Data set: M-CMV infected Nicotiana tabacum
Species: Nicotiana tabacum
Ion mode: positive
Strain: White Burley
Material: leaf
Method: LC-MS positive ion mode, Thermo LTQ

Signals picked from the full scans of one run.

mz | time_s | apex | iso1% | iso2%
388.2 | 117 | 1.7e4 | 34 | -
399.4 | 117 | 1.5e4 | - | -
408.1 | 117 | 1.5e4 | 44 | -
154.0 | 118 | 1.1e4 | - | -
228.1 | 118 | 1.1e4 | - | -
361.3 | 118 | 2.0e4 | 35 | -
374.2 | 118 | 2.0e4 | - | -
385.0 | 119 | 2.7e4 | - | -
138.1 | 119 | 1.4e4 | - | -
455.4 | 119 | 1.3e4 | 38 | -
483.1 | 119 | 1.1e4 | - | -
242.1 | 119 | 9.4e3 | - | -
257.1 | 119 | 2.4e4 | - | -
221.2 | 120 | 2.3e4 | - | -
162.1 | 120 | 1.8e4 | - | -
334.1 | 121 | 2.6e4 | - | -
347.3 | 121 | 2.7e4 | - | -
353.2 | 121 | 1.9e4 | - | -
468.6 | 121 | 9.9e3 | 41 | -
473.3 | 121 | 8.8e3 | 33 | -
309.2 | 122 | 2.6e4 | - | -
449.3 | 122 | 1.8e4 | 40 | -
258.1 | 122 | 9.3e3 | - | -
182.1 | 122 | 3.9e4 | - | -
178.1 | 122 | 2.0e4 | - | -
175.1 | 122 | 1.7e4 | - | -
248.3 | 122 | 1.4e4 | - | -
226.2 | 122 | 9.4e3 | - | -
140.1 | 123 | 1.1e4 | - | -
306.2 | 123 | 1.0e4 | - | -
118.1 | 124 | 2.6e4 | - | -
261.2 | 124 | 1.1e4 | - | -
80.2 | 124 | 8.8e3 | - | -
218.1 | 125 | 1.7e4 | - | -
293.3 | 125 | 2.7e4 | 33 | -
585.6 | 125 | 1.6e4 | 31 | 14
341.3 | 125 | 8.9e3 | - | -
234.1 | 126 | 2.6e4 | - | -
462.2 | 126 | 1.7e4 | 29 | -
319.3 | 126 | 1.6e4 | - | -
310.1 | 126 | 1.2e4 | - | -
238.2 | 126 | 1.1e4 | - | -
166.0 | 127 | 4.7e4 | - | -
283.2 | 127 | 1.2e4 | - | -
296.1 | 128 | 3.8e4 | 18 | -
384.3 | 128 | 1.5e4 | - | -
289.2 | 128 | 9.2e3 | - | -
282.1 | 128 | 8.7e3 | - | -
367.3 | 128 | 1.8e4 | - | -
247.2 | 128 | 1.3e4 | - | -
190.1 | 128 | 1.2e4 | - | -
332.3 | 128 | 3.0e4 | 19 | -
359.0 | 129 | 3.2e4 | 21 | -
342.2 | 129 | 2.5e4 | 37 | 25
235.1 | 129 | 2.3e4 | - | -
409.4 | 129 | 2.0e4 | - | -
230.1 | 129 | 1.3e4 | - | -
355.0 | 129 | 3.8e4 | - | -
212.1 | 129 | 3.7e4 | - | -
229.1 | 129 | 3.5e4 | - | -
370.1 | 129 | 3.4e4 | - | -
213.1 | 129 | 1.7e4 | - | -
284.2 | 129 | 1.1e4 | - | -
372.1 | 129 | 1.0e4 | - | -
377.3 | 129 | 9.6e3 | - | -
371.1 | 130 | 1.9e4 | - | -
264.1 | 130 | 1.1e4 | - | -
503.4 | 130 | 9.3e3 | - | -
526.7 | 130 | 1.6e4 | - | -
236.1 | 130 | 9.8e3 | - | -
301.3 | 131 | 2.5e4 | - | -
351.5 | 131 | 1.7e4 | - | -
395.2 | 131 | 9.9e3 | - | -
146.1 | 131 | 1.8e4 | - | -
324.1 | 132 | 1.4e4 | - | -
263.5 | 132 | 1.2e4 | - | -
306.2 | 132 | 2.3e4 | - | -
354.3 | 132 | 1.5e4 | - | -
359.3 | 132 | 9.8e3 | - | -
158.1 | 132 | 2.8e4 | - | -
483.3 | 132 | 1.2e4 | 34 | -
439.2 | 133 | 1.5e4 | - | -
177.1 | 133 | 1.5e4 | - | -
438.4 | 133 | 1.4e4 | - | -
245.1 | 133 | 1.2e4 | - | -
292.3 | 133 | 9.0e3 | - | -
290.4 | 133 | 1.2e4 | - | -
298.2 | 134 | 3.3e4 | - | -
303.4 | 134 | 1.7e4 | - | -
435.1 | 134 | 1.5e4 | - | -
330.3 | 134 | 1.2e4 | - | -
307.3 | 134 | 3.1e4 | - | -
490.2 | 134 | 3.0e4 | 21 | 6
518.1 | 134 | 1.5e4 | - | -
283.1 | 134 | 1.3e4 | - | -
294.2 | 134 | 1.2e4 | - | -
519.1 | 134 | 8.6e3 | - | -
417.2 | 135 | 3.5e4 | - | -
441.2 | 135 | 3.3e4 | 35 | -
515.2 | 135 | 2.9e4 | 42 | -
82.8 | 135 | 2.9e4 | - | -
681.4 | 135 | 2.4e4 | 66 | -
836.7 | 135 | 2.0e4 | - | -
517.5 | 135 | 1.6e4 | - | -
684.3 | 135 | 1.3e4 | 62 | -
599.9 | 135 | 1.3e4 | - | -
514.2 | 135 | 1.0e4 | - | -
339.8 | 135 | 8.8e3 | - | -
648.2 | 135 | 8.7e3 | - | -
392.2 | 135 | 4.9e4 | - | -
487.4 | 135 | 3.7e4 | - | -
580.3 | 135 | 3.5e4 | 17 | 11
504.1 | 135 | 1.4e4 | 29 | 23
440.2 | 135 | 1.1e4 | - | -
293.5 | 135 | 1.1e4 | - | -
541.1 | 135 | 8.8e3 | - | -
514.7 | 135 | 8.7e3 | - | -
414.1 | 135 | 4.4e4 | - | -
579.3 | 135 | 3.7e4 | - | -
367.2 | 135 | 2.4e4 | 27 | -
231.2 | 135 | 1.3e4 | - | -
594.3 | 135 | 1.0e4 | - | -
362.2 | 135 | 9.5e3 | - | -
578.3 | 135 | 9.1e3 | - | -
227.1 | 136 | 2.2e4 | - | -
263.9 | 136 | 2.1e4 | - | -
413.1 | 136 | 8.6e3 | - | -
746.2 | 137 | 1.7e4 | - | -
385.2 | 137 | 1.5e4 | - | -
456.3 | 137 | 1.0e4 | - | -
335.2 | 137 | 8.7e3 | - | -
284.1 | 138 | 4.2e4 | - | -
298.2 | 138 | 4.1e4 | 24 | -
289.2 | 138 | 2.1e4 | - | -
265.3 | 138 | 2.0e4 | - | -
308.3 | 138 | 1.5e4 | - | -
226.2 | 138 | 1.1e4 | - | -
276.2 | 138 | 9.5e3 | - | -
882.8 | 138 | 1.5e4 | 71 | 22
342.2 | 138 | 9.5e3 | - | -
442.6 | 138 | 3.1e4 | - | -
256.2 | 139 | 5.0e4 | 18 | -
129.1 | 139 | 2.0e4 | - | -
261.3 | 139 | 9.5e3 | - | -
162.1 | 139 | 1.4e4 | - | -
297.2 | 139 | 9.6e3 | - | -
635.1 | 140 | 1.8e4 | 28 | -
456.2 | 140 | 1.5e4 | - | -
599.5 | 140 | 4.3e4 | 32 | 11
550.4 | 140 | 3.2e4 | 31 | -
336.2 | 140 | 1.5e4 | - | -
286.3 | 140 | 1.4e4 | - | -
329.2 | 140 | 1.1e4 | - | -
296.1 | 140 | 1.1e4 | - | -
383.3 | 141 | 1.6e4 | - | -
252.2 | 141 | 1.3e4 | - | -
528.0 | 141 | 9.6e3 | - | -
243.2 | 141 | 9.1e3 | - | -
263.1 | 141 | 9.1e3 | - | -
392.3 | 141 | 5.0e4 | 21 | -
352.0 | 141 | 2.0e4 | - | -
473.2 | 141 | 1.9e4 | 39 | -
668.4 | 141 | 1.4e4 | - | -
342.2 | 141 | 2.8e4 | 21 | -
386.5 | 141 | 2.5e4 | - | -
144.1 | 141 | 1.7e4 | - | -
347.2 | 141 | 1.5e4 | - | -
231.2 | 141 | 1.4e4 | - | -
354.2 | 141 | 1.2e4 | 37 | -
312.2 | 141 | 1.2e4 | - | -
303.4 | 142 | 1.7e4 | - | -
334.7 | 142 | 1.6e4 | - | -
92.0 | 142 | 1.4e4 | - | -
323.3 | 142 | 3.9e4 | - | -
176.1 | 142 | 2.2e4 | - | -
518.9 | 142 | 1.1e4 | - | -
175.1 | 142 | 9.8e3 | - | -
174.1 | 143 | 3.0e4 | - | -
446.1 | 143 | 1.6e4 | - | -
295.7 | 144 | 3.2e4 | - | -
138.1 | 144 | 2.9e4 | - | -
322.3 | 144 | 2.1e4 | - | -
152.1 | 144 | 4.4e4 | - | -
482.4 | 144 | 2.9e4 | 32 | 18
882.8 | 144 | 8.8e3 | 62 | -
190.1 | 145 | 4.0e4 | - | -
195.2 | 145 | 3.1e4 | - | -
389.4 | 145 | 1.5e4 | - | -
468.5 | 145 | 1.5e4 | 45 | -
340.3 | 145 | 2.3e4 | - | -
353.2 | 145 | 1.7e4 | - | -
284.2 | 145 | 1.3e4 | - | -
291.4 | 145 | 1.2e4 | - | -
502.1 | 145 | 1.2e4 | - | -
385.3 | 146 | 9.9e3 | - | -
292.5 | 146 | 5.1e4 | - | -
124.0 | 146 | 3.5e4 | - | -
103.1 | 146 | 1.4e4 | - | -
374.1 | 147 | 1.0e4 | - | -
308.2 | 148 | 3.3e4 | 35 | -
